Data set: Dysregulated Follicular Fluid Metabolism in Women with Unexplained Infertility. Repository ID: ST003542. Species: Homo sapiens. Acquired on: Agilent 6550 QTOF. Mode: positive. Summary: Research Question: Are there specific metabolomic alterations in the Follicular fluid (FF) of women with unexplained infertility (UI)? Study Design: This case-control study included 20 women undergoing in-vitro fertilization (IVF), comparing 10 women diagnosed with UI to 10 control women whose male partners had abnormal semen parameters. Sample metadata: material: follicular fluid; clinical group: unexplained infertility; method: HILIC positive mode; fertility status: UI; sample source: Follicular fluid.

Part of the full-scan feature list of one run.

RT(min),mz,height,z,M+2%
4.44,623.497,2.7e3,-,-
4.44,454.166,1.6e3,-,-
4.49,700.522,8.4e3,-,-
4.49,822.533,8.2e3,1,-
4.49,601.513,5.9e3,-,-
4.49,820.518,5.5e3,1,-
4.49,599.497,5.5e3,-,-
4.49,778.473,4.9e3,-,-
4.49,685.460,3.6e3,-,-
4.49,804.487,3.3e3,-,-
4.49,802.472,3.2e3,-,-
4.49,606.443,3.2e3,-,-
4.49,975.669,3.1e3,-,-
4.49,645.490,2.8e3,-,-
4.49,654.427,2.2e3,-,-
4.49,846.531,1.8e3,-,-
4.49,844.516,1.8e3,-,-
4.49,330.225,1.7e3,-,-
4.53,606.290,1.1e4,1,-
4.53,592.464,1.0e4,1,-
4.53,115.053,1.0e4,-,-
4.53,575.496,8.5e3,-,-
4.53,493.277,7.4e3,-,-
4.53,608.304,7.0e3,-,-
4.53,594.479,6.1e3,-,-
4.53,260.183,5.3e3,-,-
4.53,783.507,5.3e3,-,-
4.53,754.474,4.9e3,-,-
4.53,718.531,4.8e3,-,-
4.53,142.064,4.4e3,-,-
4.53,590.348,4.4e3,-,-
4.53,610.318,4.2e3,-,-
4.53,613.241,4.1e3,-,-
4.53,616.368,3.9e3,-,-
4.53,577.511,3.5e3,-,-
4.53,160.074,2.9e3,-,-
4.53,598.379,2.3e3,-,-
4.59,564.433,7.9e3,-,-
4.59,766.472,7.7e3,-,-
4.59,566.322,7.1e3,1,-
4.59,590.448,6.4e3,-,-
4.59,566.448,6.3e3,-,-
4.59,528.340,5.7e3,-,-
4.59,487.275,4.2e3,-,-
4.59,576.339,4.0e3,-,-
4.59,636.252,3.9e3,-,-
4.59,537.366,2.9e3,-,-
4.59,681.472,2.5e3,-,-
4.63,831.688,5.4e3,1,-
4.63,492.339,5.2e3,-,-
4.63,677.443,2.2e3,-,-
4.63,632.223,1.4e3,-,-
4.70,258.108,8.4e3,-,-
4.70,653.443,7.3e3,-,-
4.70,313.270,4.4e3,-,-
4.70,483.245,2.7e3,-,-
4.75,450.294,8.1e3,-,-
4.75,555.385,8.0e3,1,-
4.75,608.222,7.4e3,-,-
4.75,476.308,6.0e3,1,-
4.75,464.308,4.1e3,-,-
4.75,481.338,3.6e3,-,-
4.75,654.438,3.5e3,-,-
4.75,556.275,3.5e3,-,-
4.75,721.576,3.1e3,-,-
4.75,412.300,2.2e3,-,-
4.81,719.563,9.1e3,-,-
4.81,386.286,5.9e3,-,-
4.81,196.072,5.6e3,-,-
4.81,592.249,4.1e3,-,-
4.81,516.303,4.1e3,-,-
4.81,492.304,3.6e3,-,-
4.81,610.221,3.5e3,-,-
4.86,574.315,6.2e3,1,-
4.86,358.255,5.1e3,-,-
4.86,742.565,3.7e3,-,-
4.86,714.395,3.0e3,-,-
4.91,453.163,8.4e3,-,-
4.91,160.131,7.2e3,-,-
4.91,360.270,6.5e3,-,-
4.91,721.498,6.2e3,-,-
4.91,473.261,5.8e3,-,-
4.91,768.579,4.9e3,1,-
4.91,423.167,4.6e3,-,-
4.91,393.113,4.1e3,-,-
4.91,305.061,4.0e3,-,-
4.91,701.404,3.7e3,-,-
4.91,744.577,3.5e3,-,-
4.91,770.595,2.9e3,-,-
4.91,732.545,2.3e3,-,-
4.97,565.561,5.8e3,1,-
4.97,834.591,4.8e3,1,-
4.97,752.369,3.8e3,-,-
4.97,289.087,3.7e3,-,-
4.97,112.894,3.6e3,-,-
4.97,553.368,3.5e3,-,-
4.97,410.273,3.1e3,-,-
4.97,363.237,2.8e3,-,-
4.97,411.271,2.8e3,-,-
4.97,377.253,2.7e3,-,-
4.97,318.714,2.5e3,-,-
4.97,895.704,2.1e3,-,-
4.97,339.209,2.1e3,-,-
5.03,251.033,7.9e3,-,-
5.03,537.530,6.7e3,1,-
5.03,538.342,6.0e3,-,-
5.03,426.275,4.2e3,-,-
5.03,467.298,4.0e3,-,-
5.03,402.278,3.6e3,-,-
5.03,320.711,3.4e3,-,-
5.03,290.266,3.2e3,-,-
5.03,300.200,3.1e3,-,-
5.03,432.277,2.9e3,-,-
5.03,265.048,2.7e3,-,-
5.03,552.350,2.7e3,-,-
5.03,485.293,2.7e3,-,-
5.03,579.382,2.6e3,-,-
5.03,296.204,2.5e3,-,-
5.03,297.238,2.4e3,-,-
5.03,591.367,2.2e3,-,-
5.03,455.796,2.1e3,-,-
5.03,609.382,2.1e3,-,-
5.09,274.271,1.0e4,-,-
5.09,252.161,9.6e3,1,-
5.09,213.132,8.5e3,-,-
5.09,159.045,8.2e3,-,-
5.09,263.103,7.5e3,-,-
5.09,227.148,6.9e3,-,-
5.09,550.289,6.6e3,-,-
5.09,413.267,5.4e3,-,-
5.09,338.338,5.3e3,-,-
5.09,160.106,5.2e3,-,-
5.09,531.403,5.1e3,-,-
5.09,267.135,4.8e3,-,-
5.09,174.122,4.6e3,-,-
5.09,150.111,4.5e3,-,-
5.09,202.178,4.4e3,-,-
5.09,143.116,4.4e3,-,-
5.09,230.245,3.8e3,-,-
5.09,218.083,3.5e3,-,-
5.09,170.127,3.4e3,-,-
5.09,420.275,3.2e3,-,-
5.09,393.282,3.1e3,-,-
5.09,375.256,3.0e3,-,-
5.09,177.056,3.0e3,-,-
5.09,284.205,2.8e3,-,-
5.09,191.072,2.7e3,-,-
5.09,432.236,2.7e3,-,-
5.09,278.043,2.6e3,-,-
5.09,114.065,2.6e3,-,-
5.09,489.313,2.6e3,-,-
5.09,491.308,2.6e3,-,-
5.09,327.718,2.6e3,-,-
5.09,246.240,2.5e3,-,-
5.09,424.262,2.5e3,-,-
5.09,383.239,2.4e3,-,-
5.09,347.227,2.4e3,-,-
5.09,370.243,2.4e3,-,-
5.09,396.256,2.3e3,-,-
5.09,361.238,2.3e3,-,-
5.09,215.148,2.2e3,-,-
5.15,140.117,9.7e3,-,-
5.15,142.096,8.9e3,-,-
5.15,156.111,8.7e3,-,-
5.15,592.312,6.5e3,-,-
5.15,438.286,4.7e3,-,-
5.15,124.085,3.8e3,-,-
5.15,484.310,3.8e3,-,-
5.15,330.224,3.7e3,-,-
5.15,138.101,3.5e3,-,-
5.15,356.234,3.2e3,-,-
5.15,333.179,2.6e3,-,-
5.15,439.219,2.6e3,-,-
5.15,489.309,2.5e3,-,-
5.15,555.362,2.4e3,-,-
5.15,348.230,2.4e3,-,-
5.21,261.178,1.0e4,-,-
5.21,149.023,3.8e3,-,-
5.21,316.209,3.5e3,-,-
5.21,152.116,3.2e3,-,-
5.21,102.127,3.0e3,-,-
5.21,354.231,3.0e3,-,-
5.21,419.270,2.9e3,-,-
5.21,372.183,2.8e3,-,-
5.21,346.227,2.7e3,-,-
5.27,483.316,1.1e4,-,-
5.27,241.155,8.1e3,-,-
5.27,132.101,5.6e3,-,-
5.27,121.038,4.6e3,-,-
5.27,341.302,3.4e3,-,-
5.27,652.412,2.7e3,-,-
5.27,433.282,2.3e3,-,-
5.27,593.374,2.2e3,-,-
5.33,456.300,4.0e3,-,-
5.33,695.452,2.6e3,-,-
5.33,428.297,2.4e3,-,-
5.33,611.388,2.3e3,-,-
5.33,425.279,2.2e3,-,-
5.40,311.131,7.1e3,-,-
5.40,380.183,5.6e3,-,-
